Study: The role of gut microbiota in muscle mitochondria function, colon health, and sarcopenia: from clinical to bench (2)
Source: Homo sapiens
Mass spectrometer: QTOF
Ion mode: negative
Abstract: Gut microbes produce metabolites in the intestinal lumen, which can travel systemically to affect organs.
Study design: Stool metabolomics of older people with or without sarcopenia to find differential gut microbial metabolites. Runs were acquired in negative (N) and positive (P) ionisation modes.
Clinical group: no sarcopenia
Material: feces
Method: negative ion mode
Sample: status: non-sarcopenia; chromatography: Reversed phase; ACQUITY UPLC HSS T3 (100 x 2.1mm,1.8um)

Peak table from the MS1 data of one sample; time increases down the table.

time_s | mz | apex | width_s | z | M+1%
459 | 801.526 | 1.1e3 | 3 | 1 | 56
459 | 489.193 | 1.1e3 | 2 | - | -
459 | 471.271 | 8.9e2 | 6 | - | -
459 | 550.109 | 7.4e2 | 4 | - | -
459 | 552.107 | 7.1e2 | 4 | - | -
459 | 449.226 | 6.4e2 | 4 | - | -
459 | 513.339 | 5.4e2 | 34 | - | -
459 | 488.332 | 4.6e2 | 3 | - | -
459 | 143.868 | 3.9e2 | 19 | - | -
459 | 550.232 | 3.8e2 | 3 | - | -
459 | 137.892 | 3.6e2 | 5 | - | -
459 | 496.333 | 3.0e2 | 4 | - | -
459 | 571.178 | 6.3e2 | 3 | - | -
459 | 243.790 | 5.6e2 | 24 | - | -
459 | 222.829 | 3.3e2 | 2 | - | -
460 | 485.316 | 4.3e2 | 3 | - | -
460 | 547.257 | 3.9e2 | 5 | - | -
460 | 279.767 | 2.7e2 | 3 | - | -
460 | 485.255 | 9.4e2 | 5 | - | -
460 | 521.346 | 3.8e2 | 14 | - | -
460 | 472.276 | 3.4e2 | 3 | - | -
461 | 512.327 | 5.0e2 | 41 | - | -
461 | 537.228 | 3.8e2 | 3 | - | -
461 | 477.318 | 3.2e2 | 3 | - | -
462 | 501.322 | 4.6e2 | 4 | - | -
463 | 427.261 | 8.2e2 | 3 | - | -
463 | 634.889 | 2.9e2 | 3 | - | -
464 | 59.015 | 1.1e3 | 5 | - | -
464 | 451.305 | 7.1e2 | 4 | - | -
464 | 454.280 | 5.9e2 | 2 | - | -
464 | 469.310 | 4.4e2 | 9 | - | -
464 | 537.332 | 3.6e2 | 5 | - | -
465 | 499.329 | 9.8e2 | 3 | - | -
465 | 500.336 | 6.2e2 | 3 | - | -
465 | 169.159 | 5.7e2 | 40 | - | -
465 | 271.191 | 4.4e2 | 2 | - | -
465 | 293.175 | 4.1e2 | 3 | - | -
465 | 97.931 | 3.4e2 | 9 | - | -
465 | 437.340 | 1.2e3 | 4 | - | -
465 | 473.323 | 7.2e2 | 4 | - | -
